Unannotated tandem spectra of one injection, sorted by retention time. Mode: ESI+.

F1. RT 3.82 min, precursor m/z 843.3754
843.3750 Th / 100.0
841.4694 Th / 5.0
841.2285 Th / 4.1
837.7233 Th / 3.9
822.6824 Th / 4.3
813.4254 Th / 5.5
812.0716 Th / 4.5
809.1479 Th / 4.9
768.8251 Th / 4.5
765.8588 Th / 4.7
756.0691 Th / 4.3
742.4348 Th / 3.9
734.7773 Th / 3.9
710.8470 Th / 5.5
678.1673 Th / 5.2
672.8134 Th / 3.8
661.8411 Th / 3.9
611.8250 Th / 4.8
608.6989 Th / 3.8
608.2608 Th / 4.5
597.2684 Th / 4.0
536.2792 Th / 4.1
430.1552 Th / 6.5
415.2539 Th / 5.9
388.1261 Th / 3.8
274.0885 Th / 5.1
229.1496 Th / 6.6
203.1103 Th / 4.0

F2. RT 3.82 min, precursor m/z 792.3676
790.4738 Th / 8.7
790.4210 Th / 23.1
790.0645 Th / 6.2
789.7314 Th / 6.1
759.1074 Th / 7.5
699.2420 Th / 9.1
690.7947 Th / 6.2
658.3039 Th / 5.8
643.2399 Th / 5.9
628.7430 Th / 8.4
628.3316 Th / 7.6
588.3424 Th / 19.5
584.2126 Th / 8.8
583.2460 Th / 8.4
560.3326 Th / 6.1
552.3022 Th / 6.8
533.7726 Th / 5.9
502.2200 Th / 6.5
460.1721 Th / 7.5
411.2288 Th / 7.1
372.1974 Th / 6.4
315.1681 Th / 6.1
274.0890 Th / 8.4
230.1588 Th / 12.4
229.1539 Th / 100.0
229.1192 Th / 6.3
205.1006 Th / 6.2
86.0970 Th / 6.9

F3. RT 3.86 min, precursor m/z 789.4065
789.4078 Th / 52.8
787.3747 Th / 7.4
766.6446 Th / 5.7
742.4127 Th / 8.9
741.4189 Th / 5.9
724.3646 Th / 19.3
723.8528 Th / 6.4
708.3524 Th / 5.6
699.2802 Th / 10.4
678.7703 Th / 5.5
675.3138 Th / 6.3
674.8180 Th / 12.1
674.3207 Th / 12.7
667.2182 Th / 6.0
651.3290 Th / 7.5
630.3353 Th / 7.6
629.3306 Th / 8.9
628.3268 Th / 32.0
621.3268 Th / 5.5
618.8084 Th / 6.0
617.6850 Th / 6.7
583.2300 Th / 8.1
497.2400 Th / 9.9
399.1663 Th / 6.6
398.1711 Th / 13.3
380.1509 Th / 5.8
231.1720 Th / 17.2
229.1543 Th / 100.0

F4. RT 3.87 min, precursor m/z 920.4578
920.4525 Th / 100.0
918.3717 Th / 3.1
918.2072 Th / 3.2
917.3953 Th / 3.9
913.8456 Th / 4.4
904.9043 Th / 3.1
888.2856 Th / 2.9
885.3536 Th / 4.6
862.1140 Th / 2.8
861.7457 Th / 3.4
855.4181 Th / 3.1
854.9270 Th / 3.6
854.8861 Th / 3.6
854.4059 Th / 3.6
806.3985 Th / 2.9
805.3740 Th / 2.9
771.5309 Th / 3.8
759.9087 Th / 2.9
742.7206 Th / 3.2
741.4125 Th / 5.6
713.3413 Th / 2.8
665.3787 Th / 4.5
648.8348 Th / 3.6
629.3320 Th / 7.9
628.3286 Th / 18.7
421.1459 Th / 3.6
204.0951 Th / 4.9
136.0876 Th / 2.9

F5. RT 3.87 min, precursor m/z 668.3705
668.3702 Th / 87.3
666.3729 Th / 25.3
665.1743 Th / 19.2
663.4590 Th / 22.8
653.8292 Th / 19.1
641.8632 Th / 18.3
639.6151 Th / 22.2
639.3620 Th / 18.3
634.2712 Th / 25.6
623.7900 Th / 22.7
620.6064 Th / 21.3
610.4882 Th / 25.0
576.5956 Th / 18.9
529.6449 Th / 22.4
502.2557 Th / 21.0
410.2128 Th / 17.6
357.2206 Th / 17.4
316.1496 Th / 18.5
315.1489 Th / 21.8
286.1343 Th / 21.8
229.1197 Th / 19.2
213.1593 Th / 18.8
205.0971 Th / 30.8
202.1250 Th / 29.9
201.1221 Th / 100.0
187.0736 Th / 31.9
157.1319 Th / 17.9
129.1018 Th / 73.0

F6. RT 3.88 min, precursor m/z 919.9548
919.9544 Th / 100.0
918.4366 Th / 9.2
917.4627 Th / 4.4
917.1833 Th / 4.6
916.4011 Th / 4.2
891.4222 Th / 3.8
855.9081 Th / 4.2
855.4507 Th / 3.7
854.9000 Th / 7.7
854.4122 Th / 7.0
853.5607 Th / 4.4
841.4175 Th / 3.6
804.8807 Th / 6.8
742.3991 Th / 3.7
741.4049 Th / 10.0
740.8787 Th / 3.6
701.2765 Th / 3.7
696.7135 Th / 3.7
630.3355 Th / 3.6
629.3296 Th / 16.7
628.3262 Th / 38.7
591.2604 Th / 7.1
510.9266 Th / 3.8
459.2413 Th / 4.4
398.1637 Th / 9.0
366.1431 Th / 8.9
310.1389 Th / 3.7
231.1707 Th / 4.7

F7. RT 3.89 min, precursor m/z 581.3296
581.3281 Th / 100.0
579.7490 Th / 6.9
579.2688 Th / 12.6
556.7797 Th / 7.9
556.3287 Th / 8.4
554.9672 Th / 10.0
549.2720 Th / 7.0
547.7912 Th / 8.4
537.9814 Th / 9.5
537.6322 Th / 12.2
519.0848 Th / 7.4
498.2798 Th / 10.1
437.2442 Th / 6.7
436.3156 Th / 8.1
435.4839 Th / 6.6
412.2893 Th / 6.7
389.7377 Th / 7.3
350.1626 Th / 6.6
339.2007 Th / 6.9
284.1259 Th / 7.7
234.1459 Th / 9.0
233.1491 Th / 26.1
226.1195 Th / 22.9
205.0968 Th / 8.1
129.1013 Th / 24.4
120.0823 Th / 10.2
110.0699 Th / 7.2
84.0818 Th / 9.0

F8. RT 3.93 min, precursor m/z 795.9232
795.9166 Th / 19.4
794.0655 Th / 3.5
792.8461 Th / 5.0
787.3834 Th / 3.1
774.3370 Th / 3.3
773.3438 Th / 5.9
734.2692 Th / 4.4
700.2530 Th / 6.4
699.2487 Th / 14.3
682.2472 Th / 3.4
674.2728 Th / 4.4
671.3438 Th / 3.8
664.8645 Th / 4.4
651.3578 Th / 3.3
585.3019 Th / 23.8
584.2126 Th / 3.9
560.2448 Th / 4.9
559.2386 Th / 7.8
472.1965 Th / 4.0
456.1783 Th / 5.8
455.1821 Th / 5.4
328.2198 Th / 5.9
279.1285 Th / 3.1
264.1375 Th / 4.9
263.1385 Th / 21.1
230.1608 Th / 6.8
229.1546 Th / 100.0
159.0941 Th / 3.3

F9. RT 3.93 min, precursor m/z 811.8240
811.8202 Th / 100.0
809.9224 Th / 8.2
809.4532 Th / 15.8
809.1732 Th / 7.8
807.6068 Th / 8.0
807.4380 Th / 12.3
804.3768 Th / 7.3
803.8245 Th / 7.5
786.4269 Th / 7.8
786.3675 Th / 7.7
775.9849 Th / 7.0
769.2224 Th / 9.8
744.8160 Th / 7.3
744.3604 Th / 9.4
715.7999 Th / 7.1
693.2975 Th / 8.8
599.7722 Th / 7.4
579.1713 Th / 7.8
566.1923 Th / 8.1
521.2866 Th / 8.0
361.2087 Th / 8.8
341.2120 Th / 8.4
252.1321 Th / 6.9
231.1770 Th / 7.2
231.1568 Th / 10.7
229.1544 Th / 51.5
220.1493 Th / 8.6
166.0856 Th / 7.2

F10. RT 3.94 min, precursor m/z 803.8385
803.8305 Th / 13.5
801.5027 Th / 5.7
801.4105 Th / 9.4
800.9083 Th / 5.1
800.1562 Th / 4.4
799.3580 Th / 4.2
798.3172 Th / 5.7
797.3676 Th / 4.1
789.3355 Th / 4.7
787.4022 Th / 4.1
700.2394 Th / 4.8
699.2634 Th / 4.7
675.8304 Th / 3.9
669.8750 Th / 4.4
640.5931 Th / 4.2
627.6782 Th / 6.3
595.5636 Th / 4.4
583.2911 Th / 4.7
572.2910 Th / 4.8
455.1797 Th / 4.8
279.1319 Th / 19.8
274.0872 Th / 3.9
243.1435 Th / 7.8
230.1575 Th / 8.6
229.1551 Th / 100.0
215.1417 Th / 5.1
211.1434 Th / 4.4
137.0808 Th / 6.0

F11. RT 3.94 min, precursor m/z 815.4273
815.4373 Th / 23.6
813.4025 Th / 10.8
813.3105 Th / 45.6
812.8859 Th / 13.2
812.8250 Th / 42.6
812.3206 Th / 50.4
811.8252 Th / 100.0
797.9087 Th / 8.7
778.9033 Th / 8.5
771.8296 Th / 8.9
769.7158 Th / 8.7
762.3875 Th / 16.0
734.0319 Th / 8.9
726.3889 Th / 13.4
701.6506 Th / 8.3
648.7283 Th / 9.1
641.3891 Th / 8.8
640.2352 Th / 8.8
606.3978 Th / 10.0
536.8123 Th / 8.5
519.1854 Th / 8.4
351.7131 Th / 8.3
274.1009 Th / 9.3
230.1531 Th / 10.9
229.1541 Th / 46.4
228.1424 Th / 10.7
215.1426 Th / 16.2
85.0303 Th / 9.7

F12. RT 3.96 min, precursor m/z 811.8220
811.8225 Th / 100.0
809.3642 Th / 16.6
808.7323 Th / 10.6
800.8574 Th / 8.7
796.0547 Th / 9.5
774.9538 Th / 8.2
773.3976 Th / 8.4
742.3651 Th / 8.3
736.6629 Th / 8.7
700.2565 Th / 8.6
698.7414 Th / 8.8
697.7448 Th / 10.7
612.0558 Th / 8.8
609.1017 Th / 9.7
598.2640 Th / 10.7
598.2211 Th / 9.2
564.2610 Th / 10.2
559.2350 Th / 10.2
517.3157 Th / 10.9
479.2689 Th / 8.1
472.2210 Th / 9.9
458.8663 Th / 8.5
318.1322 Th / 8.8
279.1324 Th / 11.2
229.1517 Th / 61.3
229.1184 Th / 13.4
212.0723 Th / 9.0
136.0736 Th / 9.2

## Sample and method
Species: Homo sapiens
Mass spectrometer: maXis
Preparation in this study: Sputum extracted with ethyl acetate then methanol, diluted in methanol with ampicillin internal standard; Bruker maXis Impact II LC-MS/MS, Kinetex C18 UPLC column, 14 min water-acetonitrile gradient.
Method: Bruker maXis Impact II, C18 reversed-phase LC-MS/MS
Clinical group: cystic fibrosis
Extract: ethyl acetate and methanol
Material: sputum
Data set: Longitudinal CF Sputum Samples
